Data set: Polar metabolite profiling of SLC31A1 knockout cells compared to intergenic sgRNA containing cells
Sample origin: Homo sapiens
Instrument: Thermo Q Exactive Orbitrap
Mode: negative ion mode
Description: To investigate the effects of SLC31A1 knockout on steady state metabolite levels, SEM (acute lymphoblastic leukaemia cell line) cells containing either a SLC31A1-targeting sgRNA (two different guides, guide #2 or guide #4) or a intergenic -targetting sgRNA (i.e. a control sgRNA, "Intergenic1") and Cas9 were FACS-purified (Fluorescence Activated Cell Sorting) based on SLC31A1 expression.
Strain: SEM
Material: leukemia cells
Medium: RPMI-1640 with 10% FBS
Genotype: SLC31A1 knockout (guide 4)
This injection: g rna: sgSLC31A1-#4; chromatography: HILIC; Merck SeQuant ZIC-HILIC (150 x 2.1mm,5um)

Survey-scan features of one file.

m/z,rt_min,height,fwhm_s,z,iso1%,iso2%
155.035,12.54,2.8e5,24,-,-,-
363.038,12.54,2.0e5,48,-,-,-
390.068,12.54,1.9e5,54,-,-,-
277.057,12.54,1.9e5,16,-,-,-
453.088,12.56,7.5e5,20,1,18,-
198.058,12.56,4.5e5,31,-,-,-
138.986,12.56,3.5e5,51,-,-,-
417.067,12.56,2.4e5,63,-,-,-
435.078,12.56,2.3e5,33,-,-,-
390.981,12.58,5.3e5,49,-,-,-
393.068,12.58,5.0e5,37,-,-,-
154.003,12.58,4.1e5,23,-,-,-
465.088,12.58,2.8e5,15,-,-,-
312.036,12.58,1.8e5,44,-,-,-
279.036,12.60,1.4e6,41,1,10,-
242.031,12.60,6.9e5,16,-,-,-
271.046,12.60,2.3e5,47,-,-,-
198.016,12.60,1.7e5,22,-,-,-
198.986,12.62,8.6e5,51,-,-,-
304.079,12.62,8.4e5,12,-,-,-
75.009,12.62,8.3e5,8,-,-,-
285.025,12.62,5.4e5,17,-,-,-
300.036,12.62,5.4e5,41,-,-,-
154.003,12.62,4.6e5,27,-,-,-
306.047,12.62,3.3e5,28,-,-,-
159.030,12.62,2.9e5,16,-,-,-
197.968,12.62,1.8e5,30,-,-,-
206.030,12.62,1.8e5,21,-,-,-
198.040,12.62,1.8e5,34,-,-,-
237.025,12.64,1.9e6,12,1,8,-
325.041,12.64,3.0e5,84,-,-,-
286.068,12.64,2.7e5,12,-,-,-
378.067,12.64,2.3e5,26,-,-,-
197.009,12.66,1.2e6,16,-,-,-
154.994,12.66,2.4e5,35,-,-,-
128.035,12.68,1.3e6,269,-,-,-
197.994,12.68,1.1e6,35,-,-,-
177.004,12.68,8.0e5,10,-,-,-
421.062,12.68,6.9e5,31,1,19,-
410.094,12.68,6.1e5,16,1,18,-
357.047,12.68,4.5e5,68,-,-,-
230.030,12.68,1.8e5,12,-,-,-
321.046,12.70,7.8e5,45,-,-,-
108.004,12.70,6.9e5,22,-,-,-
224.020,12.70,5.2e5,17,-,-,-
297.025,12.70,3.3e5,35,-,-,-
156.996,12.70,2.5e5,34,-,-,-
204.999,12.70,2.1e5,31,-,-,-
198.004,12.70,2.0e5,12,-,-,-
164.028,12.70,2.0e5,14,-,-,-
268.010,12.72,1.1e6,16,1,18,-
217.035,12.72,4.7e5,52,-,-,-
229.035,12.72,4.2e5,29,-,-,-
204.015,12.72,3.1e5,12,-,-,-
136.040,12.72,2.7e5,44,-,-,-
153.947,12.72,2.6e5,30,-,-,-
421.043,12.72,1.9e5,17,-,-,-
180.030,12.74,5.9e5,19,-,-,-
153.990,12.74,5.2e5,33,-,-,-
154.996,12.74,5.1e5,38,-,-,-
369.067,12.74,2.4e5,24,-,-,-
451.073,12.74,2.3e5,15,-,-,-
416.083,12.74,2.1e5,39,-,-,-
117.019,12.76,2.3e6,7,1,5,-
330.047,12.76,1.4e6,15,1,15,-
275.041,12.76,1.3e6,29,-,-,-
136.994,12.76,9.0e5,48,-,-,-
125.002,12.76,8.5e5,37,-,-,-
352.052,12.76,7.7e5,33,-,-,-
273.061,12.76,5.4e5,19,-,-,-
197.910,12.76,4.4e5,17,-,-,-
259.046,12.78,3.1e5,72,-,-,-
351.057,12.78,2.8e5,61,-,-,-
381.067,12.78,2.2e5,37,-,-,-
151.994,12.80,8.8e5,45,-,-,-
161.009,12.80,6.9e5,13,-,-,-
197.999,12.80,5.1e5,35,-,-,-
433.063,12.80,3.2e5,42,-,-,-
154.005,12.80,2.4e5,17,-,-,-
219.968,12.81,2.2e5,35,-,-,-
110.991,12.83,7.5e5,47,-,-,-
200.986,12.83,7.3e5,47,1,12,-
394.062,12.83,4.5e5,13,-,-,-
139.994,12.83,4.1e5,49,-,-,-
461.057,12.83,3.6e5,16,-,-,-
171.030,12.83,3.5e5,33,-,-,-
122.991,12.83,3.5e5,44,-,-,-
167.989,12.83,1.9e5,42,-,-,-
185.046,12.83,1.8e5,26,-,-,-
199.991,12.85,1.2e6,48,-,-,-
135.986,12.85,4.8e5,43,-,-,-
356.008,12.85,4.1e5,14,-,-,-
213.004,12.85,4.0e5,22,-,-,-
347.062,12.85,3.7e5,62,-,-,-
405.068,12.85,3.3e5,47,-,-,-
168.984,12.85,3.3e5,71,-,-,-
226.018,12.85,3.1e5,43,-,-,-
152.035,12.85,1.8e5,172,-,-,-
283.046,12.85,1.7e5,54,-,-,-
372.057,12.87,7.4e5,13,1,24,-
378.049,12.87,7.0e5,36,-,-,-
458.902,12.87,6.2e5,33,1,16,53
153.991,12.87,5.3e5,17,-,-,-
257.030,12.87,4.7e5,73,-,-,-
377.052,12.87,1.9e5,24,-,-,-
350.073,12.87,1.8e5,23,-,-,-
299.041,12.89,3.9e5,128,-,-,-
329.015,12.89,1.9e5,53,-,-,-
304.031,12.91,1.3e6,12,1,16,-
260.041,12.91,7.7e5,13,-,-,-
142.998,12.91,4.2e5,12,-,-,-
201.004,12.93,2.1e6,12,1,10,-
127.004,12.93,1.0e6,16,-,-,-
311.041,12.93,1.8e5,11,-,-,-
317.051,12.95,2.3e6,17,1,12,-
125.024,12.95,6.3e5,20,-,-,-
267.014,12.95,3.1e5,15,-,-,-
302.023,12.95,2.6e5,20,-,-,-
383.025,12.95,2.6e5,13,-,-,-
197.046,12.95,1.8e5,16,-,-,-
331.067,12.97,2.7e5,26,-,-,-
240.015,12.97,2.6e5,14,-,-,-
309.046,12.99,2.0e6,36,1,12,-
185.009,12.99,5.4e5,14,-,-,-
193.035,12.99,3.4e5,25,-,-,-
543.950,13.01,6.4e5,16,1,24,16
271.473,13.01,2.4e5,11,-,-,-
521.983,13.03,1.9e6,15,1,12,-
265.020,13.03,6.9e5,16,-,-,-
75.009,13.09,1.4e6,18,-,-,-
87.009,13.09,1.4e6,13,-,-,-
112.988,13.09,9.9e5,12,-,-,-
170.994,13.09,5.8e5,13,-,-,-
392.055,13.09,2.2e5,29,-,-,-
145.014,13.11,1.8e6,14,1,5,-
252.999,13.11,2.3e5,20,-,-,-
320.062,13.13,6.2e5,13,1,13,-
340.031,13.13,2.6e5,14,-,-,-
276.072,13.15,1.3e6,12,1,11,-
477.069,13.15,4.3e5,16,-,-,-
391.052,13.17,1.3e6,32,-,-,-
507.079,13.17,9.7e5,16,1,19,-
339.057,13.17,2.8e5,39,-,-,-
506.083,13.17,2.7e5,14,-,-,-
379.052,13.19,4.8e5,51,-,-,-
228.999,13.19,3.9e5,16,-,-,-
251.041,13.19,2.9e5,21,-,-,-
371.026,13.20,8.8e5,15,1,17,-
350.036,13.22,2.6e5,14,-,-,-
233.030,13.24,6.4e5,41,1,11,-
321.966,13.26,6.5e5,27,1,15,-
177.041,13.26,3.5e5,11,-,-,-
353.036,13.28,7.3e5,15,-,-,-
254.031,13.28,4.4e5,14,-,-,-
197.009,13.32,1.8e6,15,1,10,-
268.994,13.32,3.2e5,14,-,-,-
235.010,13.34,2.4e6,16,1,8,21
301.020,13.34,1.5e6,22,-,-,-
239.020,13.34,1.4e6,12,1,12,-
255.015,13.34,9.9e5,13,1,11,-
211.025,13.34,6.3e5,14,-,-,-
341.015,13.36,1.4e6,18,1,15,-
204.051,13.36,5.0e5,14,-,-,-
322.042,13.36,1.8e5,20,-,-,-
232.046,13.38,2.1e6,11,1,9,-
276.036,13.38,1.5e6,13,1,10,-
306.047,13.38,7.9e5,15,1,19,-
203.020,13.38,6.1e5,20,-,-,-
115.040,13.38,3.3e5,18,-,-,-
262.057,13.40,1.1e6,13,1,10,-
243.015,13.40,7.6e5,20,1,10,-
72.993,13.40,1.8e5,42,-,-,-
315.000,13.42,3.2e5,15,-,-,-
378.067,13.44,1.9e5,16,-,-,-
229.959,13.46,5.3e5,68,-,-,-
205.035,13.46,4.5e5,18,-,-,-
261.025,13.48,1.2e6,46,1,11,-
215.020,13.48,5.0e5,19,-,-,-
225.999,13.48,4.0e5,14,-,-,-
189.041,13.48,3.8e5,15,-,-,-
369.047,13.48,2.0e5,138,-,-,-
204.999,13.50,1.4e6,14,1,8,-
169.014,13.52,7.2e5,15,1,10,-
366.068,13.52,2.1e5,14,-,-,-
346.041,13.52,2.0e5,66,-,-,-
270.025,13.54,6.3e5,18,1,12,-
132.030,13.54,4.2e5,12,-,-,-
237.025,13.54,3.0e5,14,-,-,-
204.015,13.54,2.8e5,12,-,-,-
463.054,13.54,2.0e5,15,-,-,-
267.036,13.54,1.8e5,13,-,-,-
213.004,13.56,9.6e5,13,1,10,-
393.068,13.58,9.3e5,15,1,10,-
219.015,13.58,8.9e5,14,1,8,-
288.036,13.58,2.3e5,31,-,-,-
218.031,13.58,2.2e5,13,-,-,-
247.010,13.60,8.6e5,18,1,9,-
201.999,13.60,4.9e5,9,-,-,-
228.999,13.60,3.1e5,12,-,-,-
174.041,13.60,2.2e5,18,-,-,-
